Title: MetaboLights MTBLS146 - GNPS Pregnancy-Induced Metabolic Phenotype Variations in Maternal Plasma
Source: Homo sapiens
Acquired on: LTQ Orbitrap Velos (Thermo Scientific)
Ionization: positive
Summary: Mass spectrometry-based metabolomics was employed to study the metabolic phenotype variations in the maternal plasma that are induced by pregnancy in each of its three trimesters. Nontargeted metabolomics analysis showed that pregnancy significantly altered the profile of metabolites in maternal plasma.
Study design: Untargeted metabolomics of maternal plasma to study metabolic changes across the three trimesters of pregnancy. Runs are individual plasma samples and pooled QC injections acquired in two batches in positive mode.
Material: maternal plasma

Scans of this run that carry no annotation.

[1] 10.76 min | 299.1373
strong (>30%): 271.2374
medium (5-30%): 226.1519 239.1730 240.2010 254.2007 255.2347 257.1921 281.2212 282.2088 284.2130

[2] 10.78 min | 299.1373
strong (>30%): 271.2312
medium (5-30%): 226.1661 239.2003 240.1572 254.1955 255.2250 257.2147 281.2310 282.1982 284.2053

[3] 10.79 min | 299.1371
strong (>30%): 271.2052
medium (5-30%): 226.1594 239.1363 240.1558 254.1644 255.1703 257.1945 281.2256 282.1898 284.1575

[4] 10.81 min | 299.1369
strong (>30%): 271.2075
medium (5-30%): 226.1694 239.1446 240.1832 254.2010 255.1834 257.2066 272.2023 282.1985 284.1946

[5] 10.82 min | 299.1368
strong (>30%): 271.2110
medium (5-30%): 226.1533 239.1580 240.1804 254.2014 255.2167 257.2167 272.2203 282.1875 284.2160

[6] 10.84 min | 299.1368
strong (>30%): 271.2311 284.1844
medium (5-30%): 226.1635 239.1833 240.1957 254.2295 255.2368 257.1989 281.2222 282.2136

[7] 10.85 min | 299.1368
strong (>30%): 271.2313
medium (5-30%): 226.1642 239.1715 240.2320 254.2166 255.2400 257.2477 281.2280 282.1873 284.2087

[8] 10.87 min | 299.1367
strong (>30%): 271.2186
medium (5-30%): 226.1478 239.1654 240.1604 254.1987 255.2251 257.1957 272.2133 282.2060 284.1943

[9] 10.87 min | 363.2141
strong (>30%): 267.2595 309.2703 327.2657 345.2402
medium (5-30%): 121.0971 269.2507 281.2635 291.2386 297.2808 315.2694

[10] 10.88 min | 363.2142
strong (>30%): 309.2633 327.2619 345.2528
medium (5-30%): 121.0872 241.1803 267.2232 269.2408 281.1820 291.2461 297.2299

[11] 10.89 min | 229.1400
strong (>30%): 129.0751 147.0656 211.1027
medium (5-30%): 169.1811 187.1659 193.0940 197.1159 201.1352 212.2086 214.1886

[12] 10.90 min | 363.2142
strong (>30%): 267.2104 309.2645 327.2607 345.2900
medium (5-30%): 121.0776 241.1891 269.2183 281.2379 291.2279 297.2439

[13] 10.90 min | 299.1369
strong (>30%): 271.1759
medium (5-30%): 226.1302 239.1559 240.1653 254.1603 255.1860 257.1620 272.2042 282.1973 284.1654

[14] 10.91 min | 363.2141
strong (>30%): 267.2343 309.2751 327.2805 345.2507
medium (5-30%): 121.1202 249.2237 269.2737 281.2293 291.2726 297.2610

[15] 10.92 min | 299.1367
strong (>30%): 271.2234
medium (5-30%): 226.1636 239.1876 240.1798 254.1924 255.2106 257.2037 281.2311 282.1929 284.1954

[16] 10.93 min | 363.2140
strong (>30%): 267.2389 309.2774 327.2903 345.2828
medium (5-30%): 121.0761 241.2243 269.2494 281.2668 297.2660 315.2652

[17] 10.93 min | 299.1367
strong (>30%): 271.2006
medium (5-30%): 226.1541 239.1575 240.1584 254.1813 255.2107 257.2019 281.2297 282.2016 284.1899

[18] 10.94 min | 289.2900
strong (>30%): 106.1096
medium (5-30%): 88.0989 107.1030 270.3273 271.3346
weak (<5%): 89.1105

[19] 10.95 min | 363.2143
strong (>30%): 309.3402 327.3143 345.3044
medium (5-30%): 121.1453 267.2801 269.2626 281.2839 291.2942 297.2907 363.2124

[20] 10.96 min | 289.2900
strong (>30%): 106.1174
medium (5-30%): 88.1140 107.1130 270.3362

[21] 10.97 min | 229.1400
strong (>30%): 129.0876 147.0363 211.1142
medium (5-30%): 111.1169 183.2024 187.1532 193.2084 197.0883 201.2276 212.0793

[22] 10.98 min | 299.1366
strong (>30%): 271.2350
medium (5-30%): 226.1728 239.1915 240.2005 254.1980 255.2222 257.2118 281.2555 282.1901 284.2091

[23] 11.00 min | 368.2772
strong (>30%): 189.1432 207.1924
medium (5-30%): 123.1219 133.1380 147.1358 157.0697 161.1343 163.1655 309.2894 350.3156

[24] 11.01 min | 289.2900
strong (>30%): 88.1207 106.1223
medium (5-30%): 89.0998 107.1293
weak (<5%): 226.2752

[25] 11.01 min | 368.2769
strong (>30%): 189.1331 207.1689
medium (5-30%): 123.0749 133.0977 147.0817 157.0189 163.1534 165.1560 309.2954 350.3751

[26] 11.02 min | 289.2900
strong (>30%): 88.1257 102.1392 271.3307
weak (<5%): 271.9712

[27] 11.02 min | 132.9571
strong (>30%): 88.9644 101.0376 105.0339
medium (5-30%): 87.1046
weak (<5%): 86.0801

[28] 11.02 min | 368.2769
strong (>30%): 189.1425 207.1710
medium (5-30%): 109.1145 119.1485 123.1149 133.0896 157.0406 163.1407 309.3119 350.2975

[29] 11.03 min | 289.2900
strong (>30%): 88.1072 106.0979 271.3266
medium (5-30%): 107.1023 244.2971
weak (<5%): 89.0901 245.2927

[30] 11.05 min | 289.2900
strong (>30%): 88.0901 106.1163 271.3177
medium (5-30%): 102.1214 107.1196 244.2822

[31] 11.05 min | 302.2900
strong (>30%): 132.1326 201.1717 285.2742
medium (5-30%): 104.1062 131.1467 173.1493 183.1702 202.1618 207.2286 246.2531

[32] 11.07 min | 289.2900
strong (>30%): 106.1296
medium (5-30%): 102.1395 107.1252

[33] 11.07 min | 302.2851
strong (>30%): 132.1075 201.1417 202.1475 285.1516
medium (5-30%): 103.1199 104.0944 131.1052 158.1301 173.1422 183.1416

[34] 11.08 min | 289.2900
strong (>30%): 88.0937 106.1185 271.3022
medium (5-30%): 107.0912

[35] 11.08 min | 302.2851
strong (>30%): 132.1153 201.1649 202.1661 285.2791
medium (5-30%): 103.1084 104.1132 131.1018 158.1643 173.1740 183.1699

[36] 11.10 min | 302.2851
strong (>30%): 132.0690 201.1268 202.1398 285.2471
medium (5-30%): 104.0858 131.0954 173.1082 183.1114 246.2251 284.2703

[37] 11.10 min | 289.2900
strong (>30%): 88.1204 106.1369
medium (5-30%): 107.1309
weak (<5%): 89.1216

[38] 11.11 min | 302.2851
strong (>30%): 104.1161 132.1268 201.1759 202.1687 285.3009
medium (5-30%): 103.1008 131.1434 158.1427 173.1872 183.1639

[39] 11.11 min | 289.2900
strong (>30%): 88.1139 106.1121 271.3405
medium (5-30%): 102.1295 107.0911

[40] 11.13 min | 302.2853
strong (>30%): 132.0941 201.1491 202.1533 285.2479
medium (5-30%): 103.0845 104.0936 131.1012 158.1297 183.1599 284.3167

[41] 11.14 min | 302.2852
strong (>30%): 104.0911 132.1162 201.1404 202.1389 285.2661
medium (5-30%): 131.1260 158.1361 173.1365 183.1684 246.2366

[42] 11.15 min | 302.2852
strong (>30%): 132.1228 201.1772 202.1629 285.2961
medium (5-30%): 103.1203 104.1320 131.1431 173.1706 183.1879 246.2998

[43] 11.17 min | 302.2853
strong (>30%): 104.1050 132.1073 201.1646 202.1443 285.2633
medium (5-30%): 103.1018 131.1418 173.1656 183.1718 246.2912

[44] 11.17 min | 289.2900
strong (>30%): 88.1202 106.1361
medium (5-30%): 107.1129
weak (<5%): 89.1213

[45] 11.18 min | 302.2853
strong (>30%): 132.0681 201.1628 202.1255 285.2390
medium (5-30%): 104.0767 131.0767 158.1600 173.1212 183.1363 246.2203

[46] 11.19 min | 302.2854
strong (>30%): 104.0927 132.1161 201.1526 202.1426 285.2463
medium (5-30%): 131.1103 158.1658 173.1495 183.1600 246.2643

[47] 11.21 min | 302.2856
strong (>30%): 132.1281 201.1537 202.1493 285.2473
medium (5-30%): 103.1023 104.1102 131.1349 158.1688 183.1669 246.2871

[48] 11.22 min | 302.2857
strong (>30%): 132.1038 201.1390 202.1331 285.2752
medium (5-30%): 104.1038 131.1263 158.1569 173.1332 183.1385 246.2788

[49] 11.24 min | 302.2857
strong (>30%): 132.1493 201.2180 202.2061 285.2881
medium (5-30%): 103.1414 104.1448 158.2025 173.2127 176.1874 183.1892

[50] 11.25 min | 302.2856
strong (>30%): 104.1135 132.1184 201.1656 202.1597 285.2675
medium (5-30%): 131.1422 158.1789 173.1545 183.1652 246.3090

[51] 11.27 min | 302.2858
strong (>30%): 104.0905 132.0890 201.1183 202.1265 285.2524
medium (5-30%): 131.0942 158.1213 173.0974 183.1266 246.2740

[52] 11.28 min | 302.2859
strong (>30%): 104.1023 132.1156 201.1702 202.1644 285.2523
medium (5-30%): 131.1348 158.1437 173.1462 183.1485 246.2768

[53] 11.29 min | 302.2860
strong (>30%): 104.0778 132.0929 201.1555 202.1483
medium (5-30%): 131.0896 158.1238 173.1492 183.1197 246.2801 285.2358

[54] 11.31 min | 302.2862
strong (>30%): 104.1026 132.1189 201.1625 202.1463
medium (5-30%): 103.1230 131.1169 158.1783 183.1463 246.2626 285.2635

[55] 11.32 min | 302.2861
strong (>30%): 104.1213 132.1198 201.1689 202.1497
medium (5-30%): 131.1317 158.1733 173.1795 183.1819 246.2928 285.2782

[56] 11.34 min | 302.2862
strong (>30%): 104.0818 132.0863 201.1535 202.1553
medium (5-30%): 103.1115 131.0930 158.1149 176.1783 183.1571 246.2520

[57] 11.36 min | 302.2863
strong (>30%): 104.1166 132.1241 201.1555 202.1716
medium (5-30%): 103.0986 131.1239 158.1547 176.1774 183.1624 246.2470

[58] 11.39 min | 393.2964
strong (>30%): 281.2448
medium (5-30%): 361.2452 375.2538
weak (<5%): 347.2076

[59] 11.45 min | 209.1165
strong (>30%): 139.0413 153.0515
medium (5-30%): 135.0558 191.1026
weak (<5%): 163.2014 178.9747 181.1198

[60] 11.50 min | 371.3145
strong (>30%): 129.0587 147.0629 241.2008 259.2368
medium (5-30%): 111.0927 223.0054 311.1297 339.1572 343.2041
weak (<5%): 353.1880
